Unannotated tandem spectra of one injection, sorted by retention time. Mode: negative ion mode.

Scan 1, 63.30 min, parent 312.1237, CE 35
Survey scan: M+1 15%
{145.960, 159}, {146.961, 117}, {149.030, 10}, {164.034, 261}
{176.019, 507}, {203.158, 13}, {250.114, 999}, {268.095, 21}
{294.197, 101}

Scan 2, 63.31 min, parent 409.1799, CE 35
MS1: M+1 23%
{130.039, 91}, {146.949, 35}, {147.976, 53}, {164.041, 169}
{165.009, 11}, {178.016, 27}, {186.090, 27}, {200.151, 17}
{212.125, 50}, {226.160, 24}, {234.067, 11}, {242.164, 33}
{243.192, 14}, {244.078, 80}, {260.115, 220}, {261.309, 33}
{262.028, 19}, {278.045, 999}, {299.337, 15}, {347.235, 113}
{361.317, 16}, {363.140, 14}, {365.232, 102}, {390.761, 16}
{391.411, 27}

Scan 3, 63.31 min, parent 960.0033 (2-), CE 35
{561.580, 19}, {567.510, 25}, {611.379, 43}, {629.334, 303}
{646.251, 32}, {647.338, 999}, {680.344, 13}, {734.509, 22}
{810.401, 33}, {821.585, 44}, {914.020, 10}, {938.666, 29}
{942.591, 31}, {951.602, 12}, {977.392, 11}

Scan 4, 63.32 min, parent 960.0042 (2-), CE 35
{489.371, 65}, {561.589, 42}, {565.457, 23}, {608.789, 18}
{611.167, 23}, {629.337, 654}, {641.670, 50}, {646.139, 60}
{647.370, 999}, {659.549, 41}, {664.268, 45}, {675.352, 18}
{682.654, 105}, {716.791, 48}, {773.553, 80}, {776.673, 112}
{789.768, 42}, {791.061, 93}, {805.608, 23}, {915.549, 124}
{941.966, 85}, {942.682, 38}, {1836.181, 38}, {1848.761, 14}

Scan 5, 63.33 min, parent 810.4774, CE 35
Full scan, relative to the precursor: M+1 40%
{239.199, 91}, {257.223, 20}, {340.344, 83}, {374.175, 27}
{393.272, 101}, {434.278, 46}, {439.483, 116}, {452.452, 255}
{453.210, 30}, {471.453, 223}, {492.430, 334}, {497.182, 40}
{538.435, 26}, {593.208, 22}, {617.671, 29}, {619.471, 38}
{635.537, 128}, {637.551, 170}, {661.492, 34}, {669.474, 143}
{679.373, 999}, {724.619, 29}, {733.682, 27}, {766.313, 45}
{768.437, 42}, {786.736, 26}, {787.592, 21}, {792.139, 23}

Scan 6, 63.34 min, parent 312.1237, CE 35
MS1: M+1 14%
{146.023, 132}, {147.051, 120}, {164.023, 255}, {176.058, 502}
{202.964, 15}, {250.134, 999}, {268.101, 35}, {294.157, 85}

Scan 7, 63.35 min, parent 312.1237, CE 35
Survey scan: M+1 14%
{103.041, 11}, {146.013, 183}, {147.017, 171}, {148.154, 25}
{149.056, 14}, {164.023, 297}, {165.138, 44}, {176.054, 611}
{177.078, 84}, {250.141, 999}, {251.150, 324}, {268.129, 32}
{294.129, 98}, {295.199, 32}

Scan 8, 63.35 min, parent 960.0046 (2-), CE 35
{297.180, 25}, {334.183, 24}, {372.390, 16}, {499.344, 23}
{507.549, 12}, {524.674, 20}, {561.581, 57}, {567.311, 17}
{585.406, 25}, {604.603, 29}, {611.658, 40}, {629.385, 194}
{647.391, 999}, {700.401, 89}, {701.645, 20}, {708.529, 14}
{787.712, 59}, {798.815, 36}, {804.679, 89}, {805.727, 33}
{896.495, 22}, {942.676, 191}, {1661.021, 20}, {1910.994, 15}

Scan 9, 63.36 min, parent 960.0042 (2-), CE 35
{341.459, 25}, {397.255, 32}, {439.439, 54}, {471.400, 82}
{484.053, 24}, {491.431, 47}, {499.554, 37}, {509.428, 39}
{558.472, 41}, {560.860, 39}, {602.586, 70}, {614.604, 54}
{629.160, 156}, {647.254, 999}, {658.458, 58}, {693.093, 54}
{739.740, 50}, {776.756, 26}, {785.607, 30}, {793.270, 46}
{796.764, 39}, {802.759, 52}, {866.246, 50}, {871.285, 64}
{881.817, 30}, {915.254, 26}, {942.152, 251}, {1906.272, 28}

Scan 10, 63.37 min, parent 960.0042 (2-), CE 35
{311.133, 30}, {336.094, 22}, {489.436, 39}, {561.511, 14}
{597.041, 32}, {601.736, 11}, {605.324, 75}, {611.029, 73}
{612.565, 21}, {629.294, 206}, {630.125, 15}, {645.987, 17}
{647.309, 999}, {648.313, 215}, {661.657, 14}, {664.460, 11}
{700.462, 31}, {718.490, 13}, {735.409, 60}, {804.342, 45}
{813.534, 30}, {831.412, 65}, {881.423, 50}, {889.543, 22}
{924.301, 20}, {938.476, 47}, {942.229, 182}, {943.596, 26}

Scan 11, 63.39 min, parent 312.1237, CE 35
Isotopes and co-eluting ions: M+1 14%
{117.965, 11}, {145.982, 200}, {146.969, 200}, {148.064, 54}
{149.059, 12}, {164.015, 352}, {165.018, 74}, {176.020, 644}
{177.119, 175}, {203.090, 16}, {250.130, 999}, {251.137, 493}
{268.095, 31}, {294.160, 109}, {295.182, 67}

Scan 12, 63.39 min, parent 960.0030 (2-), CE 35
{275.117, 144}, {317.515, 56}, {397.541, 123}, {421.250, 96}
{473.455, 79}, {509.385, 176}, {522.546, 51}, {542.346, 87}
{560.513, 385}, {561.537, 434}, {627.280, 98}, {629.610, 134}
{647.321, 999}, {648.135, 63}, {697.565, 73}, {719.676, 159}
{734.565, 418}, {751.681, 139}, {792.481, 73}, {804.564, 70}
{878.906, 131}, {898.365, 54}, {915.534, 42}, {941.892, 357}
{942.589, 313}, {943.236, 42}, {1883.778, 65}, {1906.222, 44}

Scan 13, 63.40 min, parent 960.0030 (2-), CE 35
{300.231, 68}, {334.221, 26}, {341.336, 39}, {352.200, 33}
{499.505, 65}, {520.420, 113}, {561.458, 315}, {562.693, 28}
{565.239, 24}, {625.438, 122}, {629.379, 115}, {647.353, 999}
{657.300, 63}, {658.265, 70}, {700.112, 67}, {702.650, 68}
{741.424, 68}, {764.615, 76}, {858.413, 56}, {872.821, 26}
{873.736, 46}, {891.623, 237}, {899.263, 114}, {916.328, 182}
{938.886, 119}, {942.364, 215}, {952.524, 24}, {1704.873, 56}

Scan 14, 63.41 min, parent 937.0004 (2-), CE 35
{309.185, 316}, {480.243, 527}, {498.497, 538}, {602.529, 120}
{622.353, 464}, {623.553, 828}, {646.502, 542}, {720.746, 408}
{749.910, 150}, {791.056, 793}, {847.081, 441}, {890.041, 311}
{900.349, 924}, {915.037, 999}, {921.506, 589}, {1773.662, 284}

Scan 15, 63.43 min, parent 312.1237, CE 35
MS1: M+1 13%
{146.037, 153}, {146.988, 160}, {148.094, 33}, {149.079, 10}
{164.024, 287}, {165.043, 52}, {176.013, 592}, {177.063, 121}
{203.106, 14}, {250.155, 999}, {251.219, 347}, {268.087, 27}
{269.204, 12}, {294.140, 92}, {295.202, 34}

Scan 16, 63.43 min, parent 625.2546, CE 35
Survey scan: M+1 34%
{250.158, 33}, {311.181, 12}, {312.159, 999}

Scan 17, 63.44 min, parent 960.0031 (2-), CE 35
{398.461, 51}, {434.627, 28}, {452.464, 27}, {499.363, 184}
{515.654, 93}, {560.658, 26}, {561.666, 112}, {562.545, 69}
{563.551, 57}, {629.366, 94}, {630.431, 124}, {640.534, 57}
{647.334, 999}, {648.365, 147}, {666.006, 33}, {673.517, 23}
{734.214, 68}, {735.469, 70}, {832.268, 171}, {887.130, 26}
{901.502, 99}, {916.613, 45}, {924.531, 31}, {928.272, 45}
{938.756, 25}, {942.478, 190}, {943.598, 23}, {1746.280, 38}

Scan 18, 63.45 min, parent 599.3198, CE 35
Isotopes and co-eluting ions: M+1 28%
{222.972, 68}, {240.990, 773}, {242.089, 12}, {284.214, 23}
{286.011, 13}, {308.106, 40}, {312.277, 23}, {315.160, 999}
{333.323, 25}, {366.257, 53}, {369.125, 14}, {411.227, 14}
{415.375, 22}, {416.282, 33}, {419.285, 966}, {434.353, 25}
{468.151, 21}, {510.111, 22}, {511.194, 118}, {513.355, 35}
{519.292, 17}, {532.362, 23}, {537.704, 24}, {553.030, 103}
{555.663, 47}, {563.235, 74}, {567.668, 18}, {581.233, 157}

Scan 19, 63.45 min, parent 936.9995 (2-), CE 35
{579.432, 15}, {602.460, 17}, {624.526, 12}, {665.364, 11}
{892.965, 67}, {914.918, 999}, {915.747, 87}, {919.373, 11}

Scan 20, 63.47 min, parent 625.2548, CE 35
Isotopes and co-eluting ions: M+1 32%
{250.278, 30}, {312.234, 999}

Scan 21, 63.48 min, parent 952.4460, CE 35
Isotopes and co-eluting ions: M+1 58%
{311.083, 16}, {393.319, 43}, {415.319, 22}, {487.384, 32}
{558.403, 12}, {708.466, 267}, {823.515, 999}, {890.412, 40}
{908.529, 44}, {934.483, 299}

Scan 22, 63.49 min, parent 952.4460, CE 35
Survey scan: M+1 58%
{311.248, 31}, {349.299, 23}, {393.274, 44}, {413.806, 14}
{415.264, 20}, {416.340, 15}, {457.186, 11}, {482.440, 17}
{487.380, 24}, {609.338, 11}, {660.325, 13}, {664.468, 13}
{690.407, 19}, {708.508, 228}, {709.512, 126}, {823.488, 999}
{824.470, 677}, {890.560, 33}, {891.489, 31}, {908.591, 60}
{909.585, 31}, {934.394, 287}, {935.456, 214}

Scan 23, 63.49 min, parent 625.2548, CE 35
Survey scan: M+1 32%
{234.101, 13}, {250.063, 18}, {251.213, 28}, {291.165, 19}
{294.877, 18}, {306.174, 11}, {312.170, 999}, {313.241, 792}
{314.390, 27}, {357.166, 19}, {364.189, 18}, {406.102, 29}
{431.889, 39}, {434.262, 30}, {455.454, 14}, {510.346, 13}
{519.567, 16}, {541.394, 11}, {551.236, 24}, {558.293, 25}
{578.450, 16}, {579.638, 48}, {581.485, 19}, {589.925, 24}
{590.625, 42}, {608.520, 56}, {613.406, 17}

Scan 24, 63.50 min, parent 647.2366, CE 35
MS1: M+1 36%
{250.145, 68}, {312.178, 999}, {334.272, 17}, {589.366, 10}
{611.564, 14}, {629.410, 63}

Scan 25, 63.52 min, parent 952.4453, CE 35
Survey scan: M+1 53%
{311.230, 11}, {349.375, 26}, {393.206, 37}, {415.318, 26}
{487.406, 21}, {690.393, 21}, {708.427, 227}, {823.458, 999}
{890.464, 41}, {908.490, 62}, {934.423, 264}

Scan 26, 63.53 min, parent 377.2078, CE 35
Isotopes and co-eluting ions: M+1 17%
{130.044, 124}, {147.037, 112}, {163.993, 999}, {168.064, 29}
{194.063, 55}, {211.123, 53}, {212.196, 122}, {219.099, 93}
{228.081, 83}, {229.179, 100}, {246.048, 145}, {247.223, 12}
{260.208, 37}, {263.013, 49}, {315.322, 72}, {333.275, 324}
{358.691, 18}, {359.341, 23}

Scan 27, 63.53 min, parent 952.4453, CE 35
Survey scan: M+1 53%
{311.298, 20}, {349.318, 19}, {393.207, 65}, {394.290, 15}
{415.405, 25}, {482.436, 14}, {487.343, 26}, {558.341, 12}
{609.360, 10}, {659.518, 14}, {708.410, 194}, {709.371, 129}
{823.493, 999}, {824.472, 633}, {890.544, 33}, {891.494, 30}
{908.515, 43}, {909.516, 19}, {934.441, 277}, {935.511, 156}

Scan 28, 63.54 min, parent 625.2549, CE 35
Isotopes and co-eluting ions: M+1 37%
{235.092, 23}, {250.030, 27}, {312.174, 999}, {398.013, 17}
{422.271, 14}, {432.022, 15}, {433.263, 21}, {471.067, 14}
{529.099, 16}, {579.272, 40}, {589.301, 41}, {602.517, 11}
{604.391, 11}

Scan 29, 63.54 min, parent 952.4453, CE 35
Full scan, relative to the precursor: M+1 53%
{312.017, 34}, {350.004, 35}, {351.400, 12}, {393.303, 21}
{394.238, 36}, {415.415, 13}, {416.309, 13}, {488.378, 15}
{659.047, 13}, {691.511, 13}, {692.433, 13}, {708.470, 71}
{709.488, 208}, {710.468, 115}, {781.494, 21}, {789.360, 12}
{823.457, 144}, {824.464, 999}, {825.528, 928}, {891.443, 25}
{892.463, 24}, {909.589, 28}, {910.507, 77}, {919.539, 11}
{935.464, 247}, {936.450, 217}

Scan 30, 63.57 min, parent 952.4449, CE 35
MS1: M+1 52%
{311.190, 14}, {349.243, 17}, {393.241, 43}, {415.408, 24}
{481.564, 11}, {487.337, 27}, {690.387, 11}, {708.369, 204}
{823.425, 999}, {890.465, 49}, {908.586, 44}, {934.422, 246}

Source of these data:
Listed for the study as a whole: food metagenome, blank sample
Mass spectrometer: LTQ-FT (Thermo Fisher Scientific)
Sample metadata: organism: food metagenome; food: Cheese (Parmesan)
Project: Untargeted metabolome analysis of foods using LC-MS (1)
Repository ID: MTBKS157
